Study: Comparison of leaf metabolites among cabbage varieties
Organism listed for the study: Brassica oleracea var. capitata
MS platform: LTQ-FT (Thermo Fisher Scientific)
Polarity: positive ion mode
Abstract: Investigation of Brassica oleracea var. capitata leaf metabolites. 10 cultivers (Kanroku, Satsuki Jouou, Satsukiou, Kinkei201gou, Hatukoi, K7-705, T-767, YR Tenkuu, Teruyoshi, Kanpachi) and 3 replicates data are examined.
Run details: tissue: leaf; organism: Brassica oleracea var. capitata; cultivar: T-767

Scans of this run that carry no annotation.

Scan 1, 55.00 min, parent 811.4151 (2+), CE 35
736.688 100
680.135 54
737.454 26
788.234 22
666.152 16
680.985 14
722.679 12
1165.548 12
1164.509 11
1221.635 7
793.596 7
1065.445 6
1222.635 6
1066.477 5
728.385 5
788.989 5
801.740 4
723.428 3

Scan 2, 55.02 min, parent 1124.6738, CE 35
1066.650 100
1065.696 58
1106.639 25
1105.665 11
995.597 6
994.573 4
1038.741 4
1096.726 4
864.524 2
1037.659 2
1095.528 2

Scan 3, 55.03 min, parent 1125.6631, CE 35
1066.609 100
1067.638 66
1106.604 22
1107.671 17
995.663 7
996.646 5
1096.727 3
1039.647 3
1097.635 3
1038.686 3

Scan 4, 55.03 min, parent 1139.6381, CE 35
1081.603 100
1121.661 40
1080.918 11
1121.041 4
1010.695 3
1111.585 3
1053.628 2

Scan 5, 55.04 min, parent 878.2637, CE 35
829.375 100
830.002 13
710.032 8
684.631 7
591.331 6
821.057 5
733.827 5
860.572 4
861.584 3
524.517 3
678.305 3
847.051 2

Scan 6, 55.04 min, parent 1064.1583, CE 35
949.498 100
1045.514 85
675.690 77
950.746 55
455.472 49
957.632 45
854.364 43
852.143 38
837.978 31
864.321 30
724.644 26
722.745 21
853.593 13

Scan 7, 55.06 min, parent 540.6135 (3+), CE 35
736.892 100
497.795 18
431.236 16
511.387 14
996.043 13
473.052 12
626.355 10
1066.361 8
512.279 7
627.377 7
738.406 6
407.318 4
775.410 3
1222.710 3
1038.086 2

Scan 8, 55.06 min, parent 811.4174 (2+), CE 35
736.624 100
680.110 51
737.475 30
788.173 23
1164.600 17
722.689 14
1165.551 13
666.070 13
793.862 11
680.864 11
788.951 6
1222.561 6
1066.520 6
1065.478 6
728.237 5
801.972 5
1166.511 5
1221.545 4

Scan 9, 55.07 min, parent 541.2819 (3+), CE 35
736.699 100
491.490 15
737.400 11
509.890 9
680.364 7
498.022 4
525.942 3
582.874 2
626.332 2

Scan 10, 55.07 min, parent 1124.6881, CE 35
1066.641 100
1065.676 74
1106.659 27
1105.720 18
995.615 8
994.592 6
1096.653 4
1038.662 3
1037.726 2
864.546 2
1067.659 2

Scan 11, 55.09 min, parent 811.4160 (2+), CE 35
736.702 100
680.203 43
737.465 27
788.250 17
1165.550 14
681.027 13
722.718 11
793.686 10
666.263 10
1164.544 9
1222.632 7
789.062 6
727.985 6
1066.549 5
1221.613 5
802.115 4
1065.368 3
1166.576 3

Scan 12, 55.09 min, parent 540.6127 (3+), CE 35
736.947 100
399.371 64
808.429 37
365.435 30
523.351 30
736.306 24
522.344 22
985.305 20
1137.755 20
232.129 17
626.621 13
449.373 11
496.335 10

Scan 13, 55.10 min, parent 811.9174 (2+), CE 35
737.159 100
680.248 37
788.630 19
736.470 17
681.012 17
1165.590 14
666.529 12
1164.659 8
722.824 8
723.545 8
1166.580 7
1222.623 6
794.085 6
802.219 6
1066.479 6
793.387 4
727.903 4
1065.502 3

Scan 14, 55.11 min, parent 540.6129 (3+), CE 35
736.416 100
512.262 44
509.588 32
401.349 25
491.942 20
323.089 17
783.494 15
306.384 14
872.896 14
680.467 12
522.547 10
516.513 6
495.584 5
413.297 4
407.183 4

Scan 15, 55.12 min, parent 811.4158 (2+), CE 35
736.678 100
680.180 53
737.500 30
788.202 18
1165.518 17
722.760 13
680.898 13
1164.526 13
666.474 12
1222.593 7
1066.463 7
793.615 6
723.519 6
1166.464 6
1065.449 5
789.008 5
1221.593 4
802.085 4

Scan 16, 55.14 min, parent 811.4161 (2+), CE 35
737.042 100
680.207 57
736.442 29
788.540 25
681.022 19
1165.675 19
666.523 12
722.801 12
1164.558 11
793.688 10
737.933 8
727.992 7
1222.572 6
723.451 6
802.043 6
1066.536 6
1221.627 6
780.354 5

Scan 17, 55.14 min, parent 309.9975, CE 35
282.033 100
267.998 59
246.050 53
244.042 27
204.038 18
202.073 8
247.041 7
245.186 6
209.083 4
177.007 4
208.044 4
175.069 4
240.029 3
211.115 3
210.019 2

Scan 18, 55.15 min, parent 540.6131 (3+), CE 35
736.664 100
434.979 14
512.409 13
470.697 12
523.322 11
489.959 9
1065.399 9
680.359 8
681.508 8
812.459 7
366.925 7
474.670 5
994.679 5
495.002 5
422.158 5
1137.344 4
438.022 3

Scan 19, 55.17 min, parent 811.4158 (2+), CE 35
736.690 100
680.174 47
737.492 27
1165.570 15
788.220 14
722.850 14
680.878 12
793.589 12
666.213 11
1164.497 11
1222.565 8
789.122 7
1166.580 5
1065.598 5
1066.515 4
1221.445 4
681.524 4
666.991 4

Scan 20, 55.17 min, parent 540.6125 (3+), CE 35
736.423 100
509.496 32
497.864 18
609.829 11
497.181 9
737.769 8
404.770 7
398.375 4
812.587 4
801.451 4
808.337 4
679.904 3
491.487 3

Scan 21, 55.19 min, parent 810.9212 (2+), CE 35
736.314 100
737.037 77
680.003 74
788.061 37
1164.547 26
722.588 25
1165.583 16
680.847 14
1221.561 13
665.793 12
792.887 11
793.737 10
1065.575 10
666.467 9
801.696 8
994.393 8
1222.642 7
1066.552 5

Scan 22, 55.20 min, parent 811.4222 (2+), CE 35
736.807 100
680.444 40
737.567 27
788.538 24
722.933 19
1165.533 17
666.569 10
679.842 10
728.095 8
1222.632 8
1066.469 7
793.522 7
1166.561 7
1164.497 7
794.446 5
802.165 5
1221.806 4
995.481 3

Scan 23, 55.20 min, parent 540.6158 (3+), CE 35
736.263 100
491.439 44
509.492 22
995.533 17
748.676 17
809.733 13
308.341 10
939.532 10

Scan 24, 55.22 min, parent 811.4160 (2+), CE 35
736.615 100
680.516 28
679.779 25
788.111 18
1164.547 16
666.120 12
722.693 11
737.477 10
1165.586 9
793.609 8
1065.514 6
1221.571 6
1222.571 5
801.679 4
727.663 4
1066.497 4
994.446 3
788.977 3

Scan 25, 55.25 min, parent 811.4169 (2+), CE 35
736.617 100
680.529 29
679.838 26
788.102 18
1164.539 16
737.509 11
722.690 11
666.109 11
1165.582 11
793.673 7
1065.423 7
1221.551 7
1222.541 4
801.707 4
1066.499 4
727.661 4
994.456 4
792.841 3

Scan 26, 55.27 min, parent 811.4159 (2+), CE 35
736.730 100
680.219 44
737.496 29
788.446 18
1165.589 17
680.978 12
722.771 12
666.189 10
1164.614 10
1222.621 8
793.972 7
1066.508 6
1221.721 5
1065.557 5
1166.572 4
727.798 4
793.122 4
995.459 3

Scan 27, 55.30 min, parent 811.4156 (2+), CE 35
736.997 100
680.167 44
736.358 33
788.530 20
1165.500 16
681.000 15
666.553 11
737.978 10
722.786 9
1164.556 8
665.901 7
1066.536 7
1222.688 6
1065.426 6
1166.578 6
723.504 5
802.019 5
793.826 5

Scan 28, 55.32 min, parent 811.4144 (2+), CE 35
736.605 100
680.460 32
679.850 26
1164.555 17
788.059 16
737.392 16
722.693 15
666.130 13
1165.529 10
1065.467 7
1221.589 6
789.073 6
793.201 6
1066.461 5
727.760 5
1222.556 5
802.080 5
994.471 4

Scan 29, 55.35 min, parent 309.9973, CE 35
281.977 100
246.063 58
267.932 56
244.080 27
204.026 18
202.075 9
247.129 8
245.094 8
209.063 6
177.059 6
208.097 4
175.146 3
210.115 3
240.015 3
211.121 2

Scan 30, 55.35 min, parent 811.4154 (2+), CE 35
736.619 100
680.554 27
679.870 25
737.451 18
1164.548 15
788.539 14
666.087 11
787.837 9
1165.561 9
1065.501 7
793.278 7
723.084 7
722.386 6
1221.559 5
1066.480 5
727.744 5
1222.535 5
802.120 4

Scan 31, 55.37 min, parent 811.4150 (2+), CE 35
736.755 100
680.176 45
737.565 21
1165.545 16
788.249 15
666.171 14
680.959 13
1164.535 10
722.683 6
1066.563 6
801.922 5
788.935 5
793.185 5
794.087 5
1065.521 5
1222.556 4
723.295 4
666.888 4

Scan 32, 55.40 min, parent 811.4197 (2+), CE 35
736.917 100
680.164 46
1165.536 17
788.483 16
722.865 11
680.808 10
666.174 8
793.961 8
1164.502 7
1066.404 7
1065.482 5
1222.610 5
681.496 4
723.517 4
727.993 4
793.229 3
1221.528 3
666.980 3

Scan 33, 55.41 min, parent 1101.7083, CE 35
665.218 100
1083.541 26
647.279 25
1043.307 17
485.246 16
607.282 8
486.177 7
892.379 6
339.212 6
891.417 5
970.514 4
988.483 4
504.194 3
514.211 3
745.324 3
598.311 3
875.423 3
1073.461 2

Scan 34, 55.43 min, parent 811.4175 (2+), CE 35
736.608 100
680.113 49
1164.524 18
788.150 18
737.408 13
1165.547 10
723.109 9
666.579 8
1221.538 7
665.934 7
793.226 7
1065.482 7
722.362 7
681.035 6
801.650 5
794.052 5
1222.561 4
727.788 4

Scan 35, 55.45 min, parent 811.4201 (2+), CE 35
736.822 100
680.203 41
788.491 25
737.583 22
1165.616 16
666.491 13
680.893 11
1164.725 11
722.783 11
1222.600 8
727.944 8
1066.466 8
794.101 7
802.089 5
681.529 5
1166.616 4
793.386 4
1065.418 4

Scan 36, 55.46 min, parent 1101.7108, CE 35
665.232 100
647.250 30
1083.556 28
1043.513 22
485.301 16
607.284 8
486.252 8
892.386 6
504.222 6
891.439 5
970.440 4
598.392 4
988.500 3
745.307 3
514.350 3
339.152 3
391.275 3
1073.603 3

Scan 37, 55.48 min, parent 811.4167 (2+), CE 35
736.970 100
680.233 52
736.321 26
788.487 26
1165.534 16
666.205 13
681.084 12
737.926 11
1222.562 10
722.726 10
1164.510 9
793.695 9
1065.627 7
666.812 6
1066.467 6
1166.623 5
723.435 5
728.221 4

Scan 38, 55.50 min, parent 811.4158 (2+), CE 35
737.049 100
680.149 58
736.345 47
788.248 21
1165.586 17
722.706 16
666.201 16
1164.544 15
680.994 14
1065.573 8
793.301 7
794.084 7
1221.565 7
789.156 6
1222.583 6
1066.555 6
801.757 5
727.931 5

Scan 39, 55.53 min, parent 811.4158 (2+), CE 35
736.941 100
680.261 38
1165.527 20
788.356 16
722.862 15
680.941 12
1164.563 10
789.194 9
666.268 8
793.355 7
728.212 6
794.140 5
1066.548 5
1222.593 5
1166.729 5
1065.519 4
1221.471 4
995.513 3

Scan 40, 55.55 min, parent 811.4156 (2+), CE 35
737.019 100
680.158 42
736.351 19
680.972 17
1165.497 14
722.825 12
788.260 12
793.492 11
666.237 9
788.931 9
1166.478 7
1164.482 7
1222.588 6
1065.537 5
1066.627 4
1221.616 4
666.954 4
723.677 4

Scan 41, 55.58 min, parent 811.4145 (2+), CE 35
736.994 100
680.088 69
736.343 65
788.542 21
722.651 21
680.952 18
1164.528 18
1165.539 17
793.641 13
787.823 13
665.883 11
666.539 9
1065.512 9
1221.601 7
1222.563 7
1066.469 7
802.166 6
727.684 6

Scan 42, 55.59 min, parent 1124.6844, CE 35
1066.617 100
1065.715 100
1106.656 26
1105.672 22
994.587 8
995.603 7
1038.729 5
1096.698 4
1095.662 3
863.464 3
1037.714 3
898.584 2
864.604 2

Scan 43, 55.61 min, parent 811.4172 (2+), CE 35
736.657 100
680.143 46
737.528 16
722.694 15
788.545 15
1164.524 14
1165.583 12
666.102 11
680.971 10
787.821 9
1065.506 7
793.236 6
1221.567 6
801.911 6
793.989 6
1222.586 6
1066.469 5
728.592 4

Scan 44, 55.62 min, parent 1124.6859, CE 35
1066.608 100
1065.568 34
1106.636 22
1105.769 10
995.692 7
1096.656 4
1038.663 3
994.647 3

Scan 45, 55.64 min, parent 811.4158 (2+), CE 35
736.617 100
680.130 48
737.450 19
788.161 18
666.097 14
722.874 14
1165.599 14
1164.528 12
680.994 11
793.230 9
1221.690 7
727.808 5
1065.459 4
1222.695 4
1066.418 4
801.709 4
994.406 4
995.565 3

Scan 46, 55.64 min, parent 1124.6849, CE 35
1066.610 100
1065.631 53
1106.708 26
1105.806 14
995.612 8
1038.635 4
1096.616 4
994.519 4
864.672 2

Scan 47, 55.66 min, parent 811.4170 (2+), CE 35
736.912 100
680.345 54
788.449 12
1165.529 11
1164.493 9
722.711 9
666.212 9
793.621 9
1222.560 6
1066.474 5
1166.418 4
794.347 4
723.549 3
1065.672 3
728.164 3
789.422 3
737.846 3
801.746 3

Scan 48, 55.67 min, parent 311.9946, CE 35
283.990 100
246.014 62
269.953 55
248.118 29
203.947 23
247.080 12
283.134 10
206.049 9
269.284 6
211.179 6
210.163 6
176.996 5
249.120 4
209.166 4
226.958 3
178.978 3
242.151 3
208.181 3

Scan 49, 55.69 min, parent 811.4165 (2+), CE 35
736.634 100
680.539 34
679.799 20
737.460 19
1164.517 16
788.150 15
666.285 13
793.453 12
1165.598 11
723.140 10
1065.462 7
1221.545 6
788.966 6
1066.541 5
994.424 5
1222.526 5
801.715 4
722.378 4

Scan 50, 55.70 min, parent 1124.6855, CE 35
1066.605 100
1065.607 60
1106.589 26
1105.643 16
995.551 6
994.526 5
1038.663 4
1096.668 4
1095.655 3
1067.476 2
864.482 2
1037.685 2

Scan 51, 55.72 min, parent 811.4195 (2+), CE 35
736.761 100
680.250 58
737.466 42
722.996 26
1165.547 23
680.998 18
666.213 18
793.710 17
788.287 16
1222.525 12
788.981 11
1164.533 11
1066.528 9
1166.532 9
794.567 6
1065.521 6
727.721 6
728.566 5

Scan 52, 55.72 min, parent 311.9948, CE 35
283.981 100
269.905 53
246.017 52
248.073 26
203.990 19
247.073 14
206.086 8
283.025 6
211.157 6
210.170 6
176.986 5
242.047 3
249.148 3
227.003 2
179.065 2

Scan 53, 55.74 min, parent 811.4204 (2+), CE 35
736.613 100
680.121 47
737.451 19
788.133 19
1164.568 13
666.094 12
722.723 12
1165.529 12
680.958 8
1065.509 7
793.147 7
1221.591 6
794.030 5
1222.638 5
789.046 5
801.751 5
727.673 5
1066.501 4

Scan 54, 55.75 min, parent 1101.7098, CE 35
665.254 100
1083.601 23
647.326 21
1043.419 19
485.243 13
607.357 8
486.168 8
892.365 5
339.153 4
504.026 4
970.420 4
632.400 4
891.422 3
745.379 3
514.320 3
988.254 3
536.314 3
598.361 2

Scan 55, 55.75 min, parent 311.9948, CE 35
284.080 100
245.997 61
269.954 57
248.060 31
204.116 17
247.104 17
283.016 13
206.094 9
211.208 7
177.073 5
210.133 5
249.089 5
242.031 3
179.094 3
282.236 3
209.067 2

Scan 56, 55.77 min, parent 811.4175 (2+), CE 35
736.610 100
680.109 47
737.479 21
722.680 15
1164.577 15
666.111 15
788.561 13
1165.617 12
681.002 12
787.882 10
1065.507 9
793.191 6
1221.574 6
1222.559 5
801.647 5
727.607 4
794.106 4
1166.687 4

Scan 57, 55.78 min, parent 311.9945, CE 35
284.075 100
246.066 54
269.930 52
248.072 31
204.041 19
247.111 14
283.125 14
206.093 8
211.130 7
177.101 6
210.100 6
245.080 4
208.097 3
249.132 3
209.107 3
179.130 3
268.908 3
205.037 3

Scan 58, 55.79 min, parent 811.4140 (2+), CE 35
736.716 100
680.582 42
679.980 29
737.574 26
788.251 20
1165.607 17
666.197 14
722.755 12
1164.574 12
793.477 11
1066.560 7
1222.614 5
1065.483 5
1166.631 5
723.408 4
789.036 4
1221.555 4
727.874 4

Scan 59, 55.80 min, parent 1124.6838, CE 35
1066.604 100
1065.637 74
1106.653 23
1105.630 16
995.639 7
994.561 5
1038.639 4
1096.693 3
1095.560 3
1037.603 2
863.662 2

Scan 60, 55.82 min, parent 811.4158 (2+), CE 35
737.008 100
680.039 78
736.338 74
666.094 24
1164.507 23
1165.592 22
788.550 22
722.643 19
681.029 16
787.821 13
793.109 12
1221.613 11
1065.513 10
793.989 9
1222.656 9
801.721 8
728.608 6
1066.527 6

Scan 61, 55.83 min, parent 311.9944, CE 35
284.020 100
269.915 55
246.090 51
248.038 29
203.867 18
247.103 17
283.065 11
206.046 7
211.125 5
245.169 5
177.044 5
249.105 4
210.126 4
208.111 3
227.044 3
242.002 3
179.072 3
209.089 2

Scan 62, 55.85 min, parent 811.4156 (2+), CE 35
736.881 100
680.175 34
680.889 22
1165.673 19
722.966 15
788.485 14
666.533 10
1164.479 8
1222.566 8
793.730 7
1066.555 6
665.896 4
1065.439 4
995.554 4
737.801 4
727.712 3
728.591 3
994.532 3

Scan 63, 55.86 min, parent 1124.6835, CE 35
1065.651 100
1066.620 91
1106.627 23
1105.702 22
994.568 8
995.654 6
1038.640 4
1096.647 4
1095.616 4
864.538 3
1037.671 3
863.449 3

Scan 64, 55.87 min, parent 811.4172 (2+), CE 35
736.706 100
680.161 48
788.237 19
737.547 18
1165.528 14
722.769 12
666.184 12
1164.583 12
681.042 8
1222.604 7
1066.477 7
1065.500 6
794.100 5
789.088 5
1221.607 5
728.096 5
793.419 5
723.640 4

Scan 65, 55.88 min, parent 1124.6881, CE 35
1066.622 100
1065.671 69
1106.632 26
1105.663 15
995.638 8
1096.720 5
994.532 4
1038.654 3
864.597 3
1095.697 3
1037.609 2

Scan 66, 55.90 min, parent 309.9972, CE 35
281.983 100
267.980 55
246.062 54
244.043 28
203.987 22
202.043 10
245.145 9
209.201 8
247.168 8
177.020 7
281.279 4
208.165 4
210.260 3
175.150 3
211.107 2

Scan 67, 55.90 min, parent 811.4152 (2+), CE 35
737.010 100
680.153 63
736.385 49
788.187 21
1165.525 20
666.091 19
681.050 17
1164.541 15
723.049 12
1065.510 9
1222.533 8
722.348 8
788.955 8
794.003 8
1066.455 8
793.148 8
737.901 6
1221.483 6

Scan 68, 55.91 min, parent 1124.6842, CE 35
1066.640 100
1065.584 69
1106.664 24
1105.676 16
995.563 7
994.604 5
1096.661 4
1038.612 3
1095.660 2
1037.644 2
863.456 2

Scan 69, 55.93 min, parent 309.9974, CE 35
282.055 100
246.037 53
267.895 52
244.064 29
204.000 15
247.011 8
202.015 7
177.144 7
245.080 6
209.180 5
208.093 5
210.145 3
239.940 3
211.173 2
174.983 2

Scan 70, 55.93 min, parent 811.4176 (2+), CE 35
736.620 100
680.127 47
737.443 20
788.604 15
1164.503 14
666.080 14
722.745 13
1165.548 11
787.934 8
680.996 8
1065.469 7
1221.552 6
793.113 6
728.005 4
793.890 4
801.742 4
1222.490 4
994.424 3

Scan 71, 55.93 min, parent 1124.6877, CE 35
1066.694 100
1065.834 54
1106.677 26
1105.862 15
995.591 8
994.492 4
1096.678 3
1038.651 3
1067.559 3
864.574 2

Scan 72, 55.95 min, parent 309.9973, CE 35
282.009 100
246.041 63
268.031 53
244.034 32
203.956 20
202.084 10
247.124 7
209.165 7
176.979 6
208.165 5
211.167 5
245.081 4
175.024 3
240.048 3
210.119 2

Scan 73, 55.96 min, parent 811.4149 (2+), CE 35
736.618 100
680.503 30
679.832 26
788.184 22
737.394 17
1164.515 15
666.115 12
1165.503 10
793.621 10
723.030 9
1065.481 7
1221.526 7
722.424 7
801.644 6
1222.546 5
1066.547 5
727.681 4
789.089 4

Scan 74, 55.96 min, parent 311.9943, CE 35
283.991 100
246.025 59
269.946 49
248.054 29
247.202 20
204.058 19
283.003 14
206.029 8
211.194 8
176.958 5
210.105 5
269.075 5
249.011 4
208.096 3
241.923 3
209.123 3
179.073 3
182.045 2
